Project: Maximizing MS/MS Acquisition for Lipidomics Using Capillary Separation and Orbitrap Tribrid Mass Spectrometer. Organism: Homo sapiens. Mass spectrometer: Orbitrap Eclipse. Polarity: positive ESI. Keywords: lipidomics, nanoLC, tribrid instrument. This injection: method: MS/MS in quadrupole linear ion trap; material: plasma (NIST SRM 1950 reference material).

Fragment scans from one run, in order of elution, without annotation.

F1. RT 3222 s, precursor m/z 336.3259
57.0141 466
81.0281 254
83.1031 383
85.0940 616
88.0000 907
88.9750 649
95.0370 353
103.0940 319
110.8670 205
120.8880 999
123.1520 723
135.1080 240
148.9070 283
150.0291 205
167.1491 313
171.0730 344
182.0871 269
189.1820 314
192.1820 281
255.1830 216
276.0901 263
301.3140 415

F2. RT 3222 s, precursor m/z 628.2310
123.0810 213
148.9390 405
166.9471 215
221.2491 372
223.0711 361
224.0130 263
224.9790 629
226.1000 252
226.9901 770
229.1701 280
239.1000 301
241.1770 999
242.0590 205
285.3071 219
295.1230 257
297.1580 226
342.3711 202
354.9120 241
371.1050 248
372.8900 214
586.3310 251
586.6981 220

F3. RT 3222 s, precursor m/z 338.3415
56.9201 999
58.9140 354
68.9900 239
83.0680 386
84.0320 178
88.0990 181
99.1270 193
102.1420 305
109.0770 167
147.1251 180
148.9760 165
161.1701 162
164.1080 178
165.0631 410
182.1040 193
192.9801 161
210.0770 413
213.2320 473
221.1020 203
227.2870 208
249.1841 613
280.0441 185

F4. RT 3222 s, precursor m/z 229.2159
55.0190 187
56.9650 56
67.0300 26
69.0130 291
72.9450 27
81.0201 28
82.9581 45
87.9840 165
88.9220 25
95.0810 57
100.1111 999
101.0290 34
105.0970 42
108.1070 56
109.1210 34
110.9960 33
112.9950 31
114.1380 130
115.0400 110
123.0150 38
150.9740 85
211.0960 27

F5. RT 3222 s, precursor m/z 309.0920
57.0270 136
58.9760 999
95.0420 33
97.0730 31
116.9930 77
122.9460 204
175.0470 23
183.0780 21
197.1711 20
212.9500 34
291.1290 27

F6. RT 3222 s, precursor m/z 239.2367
54.9790 80
57.0120 295
58.9711 122
67.0410 146
68.9190 123
72.9990 519
81.0110 104
89.1210 407
91.0841 595
95.0390 206
97.0751 76
102.0340 945
105.0391 250
109.1400 141
123.1131 137
133.0630 89
136.9780 96
163.1130 132
179.1820 141
183.0401 121
211.1790 88
221.0560 999

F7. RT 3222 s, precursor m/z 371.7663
73.0060 66
74.0201 24
91.0270 69
284.9220 25
285.9601 110
299.9710 24
355.8340 128
356.3370 26
357.7931 999

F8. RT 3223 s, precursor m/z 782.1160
86.0980 25
88.0980 288
125.0100 30
184.0311 999
426.8330 40
468.8830 26
483.7881 28
510.9120 60
525.7250 39
552.9710 162
584.9681 86
599.6100 28

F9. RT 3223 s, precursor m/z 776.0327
88.0890 292
384.9270 162
387.0290 404
401.7220 241
428.7320 534
429.1811 177
469.7410 159
470.8670 421
485.7140 448
511.9740 193
512.9001 999
516.8270 480
528.7750 164
544.8920 445
548.9980 184
554.0060 205
554.7991 197
566.7890 269
581.0330 543
594.0110 203
608.0781 433
718.0030 640

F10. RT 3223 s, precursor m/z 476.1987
88.0561 885
89.1161 254
102.1251 205
142.0910 999
148.9221 267
151.0841 211
222.0771 314
223.0910 425
224.8701 232
227.0890 444
228.0040 305
239.0681 338
240.0411 422
241.2350 315
241.9680 202
295.9390 197
297.0410 485
298.0540 545
300.2430 294
301.2410 210
302.0911 301
372.1281 458

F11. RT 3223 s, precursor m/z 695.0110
73.0071 74
149.0130 315
167.0380 290
221.1051 716
225.0341 812
226.9880 150
239.0851 999
280.8760 80
295.1500 655
298.9330 535
299.2880 214
313.0870 139
355.0470 99
369.0851 585
470.7921 128
486.7231 82
512.9620 73
528.8280 105
555.1241 72
555.8510 212
556.2250 198
588.0650 196

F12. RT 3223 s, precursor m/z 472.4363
55.0560 60
81.0161 64
88.0920 690
102.0500 999
167.0040 71
174.8981 61
198.1950 69
219.9081 150
231.2010 241
246.9860 102
256.0341 77
287.0100 60
311.0991 117
356.6720 768
358.7970 68
367.6520 77
368.2461 112
384.7960 297
402.6910 161
403.9230 71
419.1530 66
431.2360 61

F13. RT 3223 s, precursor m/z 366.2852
56.9890 879
58.9960 417
71.0870 193
76.9970 128
85.9390 197
96.9820 224
101.0890 999
101.8890 133
103.1081 211
110.9470 254
115.0030 468
139.1000 158
142.0830 279
151.1030 278
157.0100 270
256.7250 369
265.1930 171
279.3460 165
303.8540 135
323.9160 241
338.3180 188
349.3860 321

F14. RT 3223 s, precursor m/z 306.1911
55.9931 45
56.9390 69
58.8880 31
72.9140 80
88.0250 593
99.0570 999
112.9210 137
123.9190 28
142.9981 37
150.1350 33
163.8050 37
165.0550 34
171.1040 28
177.1980 42
178.2140 34
183.1170 31
201.0940 39
246.0120 43
260.2290 128
264.1931 116
288.1271 94
288.9430 27

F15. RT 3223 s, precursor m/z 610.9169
90.9771 82
239.0540 66
285.0710 122
285.6940 61
286.0771 69
299.0580 69
299.9641 91
350.7120 58
355.0940 563
356.1771 999
372.2030 95
378.7971 65
384.6530 81
415.8751 110
419.7280 75
468.9531 60
472.7881 102
483.7261 66
510.6610 57
511.0690 130
514.7050 60
583.1410 66

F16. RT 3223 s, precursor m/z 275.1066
54.9111 74
56.9960 339
71.0961 198
105.0670 999
107.0541 120
109.0070 112
121.1280 69
123.1170 141
132.9941 151
135.1400 166
137.0670 118
140.9041 113
149.0470 167
186.9670 85
190.9030 56
197.0690 565
199.0891 73
214.9070 131
215.2730 66
217.0140 61
219.2061 115
257.0230 246

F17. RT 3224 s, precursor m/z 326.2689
44.9380 29
57.0080 100
58.9720 318
71.0370 86
85.0670 58
86.0620 38
88.0161 163
88.9060 43
95.0321 49
114.9250 22
117.0571 76
121.0510 101
123.1461 21
132.9290 28
135.0350 30
165.0060 26
170.1161 23
183.0791 106
242.0051 999
252.8960 23
266.0961 36
284.0010 59

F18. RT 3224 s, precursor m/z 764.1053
83.0500 21
88.1170 211
102.1011 999
103.0351 65
148.0290 26
407.2851 30
412.8791 28
469.7250 25
512.0300 22
524.9611 55
572.2320 26

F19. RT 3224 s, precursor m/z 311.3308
57.0041 63
69.0271 57
70.9091 23
73.0471 204
91.0720 193
95.0650 23
97.0870 32
102.1160 27
111.0341 23
221.1371 862
223.1600 22
225.0500 373
227.0150 74
238.9490 999
251.0330 21

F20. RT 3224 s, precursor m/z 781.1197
102.9740 97
117.9450 102
184.0471 153
355.0150 116
383.8310 161
455.8510 96
467.6840 208
473.9960 125
482.6670 89
509.8240 448
525.0190 270
525.6981 114
541.1160 110
550.9221 131
551.9510 999
583.9010 235
584.3040 127
598.5560 260
600.9590 155
612.1641 115
693.3860 98
722.9060 184

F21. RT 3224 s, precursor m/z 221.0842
55.0250 20
56.9281 36
59.0000 20
69.0101 24
73.0291 190
73.8930 33
75.0061 90
79.0521 20
91.0620 201
92.0540 38
92.9670 109
107.0730 33
121.0140 41
123.0141 22
135.0780 28
149.0280 999
163.1080 27
177.0510 61
195.1021 21
205.0791 20
209.0751 70

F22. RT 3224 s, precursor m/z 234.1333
42.9051 61
54.9940 131
56.9000 134
70.9591 53
83.0090 130
88.9551 78
99.0400 117
100.1170 35
101.0800 67
111.0790 432
113.9820 51
129.0490 122
147.0651 70
150.0670 34
154.9970 561
173.0290 924
173.8520 39
178.1700 49
199.0901 167
206.1471 84
216.2420 75
217.0780 999

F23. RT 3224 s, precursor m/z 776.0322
88.0960 362
102.0120 524
103.1360 281
387.7600 209
402.7780 233
428.9000 329
429.6731 303
470.9200 526
471.7070 392
486.8070 372
508.1590 245
512.8351 287
513.9540 999
517.9000 496
529.8640 338
545.8560 377
550.0100 427
566.6230 247
582.0490 691
594.8320 429
609.1490 216
718.9890 363

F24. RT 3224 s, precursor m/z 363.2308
56.9221 247
102.0881 999
149.0461 765
251.0100 82

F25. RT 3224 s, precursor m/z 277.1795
57.0050 999
58.0120 259
90.9231 206
95.1080 151
110.0110 204
119.0791 155
120.0921 168
122.9760 145
138.0550 184
146.9650 273
157.0620 140
160.1390 201
162.9430 133
166.0450 212
183.0621 189
191.9511 183
194.0971 175
204.9470 165
217.8991 372
219.0640 170
222.1330 384
236.1861 563

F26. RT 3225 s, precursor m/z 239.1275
55.0500 65
57.0210 301
59.9230 77
69.0320 97
73.0251 587
81.0661 110
89.1061 405
91.0180 887
102.1080 835
104.9740 419
109.0600 103
119.0660 66
122.9900 127
125.1060 69
137.1431 121
150.9551 86
163.0760 74
167.0360 78
182.8160 67
193.1310 64
211.0940 102
221.0650 999

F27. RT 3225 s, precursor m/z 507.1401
83.9050 76
86.1140 150
89.0270 68
97.0971 69
102.0930 61
123.0200 498
285.0170 76
290.9640 69
347.2331 57
353.7531 212
381.8051 999
382.3640 64
388.9210 60
395.9241 158
411.0280 118
411.9431 206
423.6900 341
427.9070 59
437.1770 58
462.9960 68
479.9030 157
490.4750 135

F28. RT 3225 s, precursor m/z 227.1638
54.9520 999
56.9851 29
69.0090 22
73.0061 206
83.0930 458

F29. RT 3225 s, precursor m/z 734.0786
73.9771 350
88.0570 396
102.1360 999
184.1090 515
381.8571 193
384.6870 115
398.9001 115
400.9630 184
413.7640 127
424.2300 114
452.8430 159
453.9491 118
465.7760 218
480.7461 249
483.7950 220
511.0800 138
522.6830 117
543.0350 114
550.2060 449
581.8950 123
655.2510 197
670.0090 185

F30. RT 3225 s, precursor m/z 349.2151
57.0100 320
58.9791 128
59.9570 52
69.0150 50
71.0020 80
84.9810 100
97.1110 85
99.0140 157
115.1311 62
117.1340 59
121.1331 54
147.0450 999
148.9851 311
162.9980 68
170.8860 61
203.1270 55
205.2521 53
213.1270 72
228.9421 328
302.9791 79
331.1290 69
349.2120 462
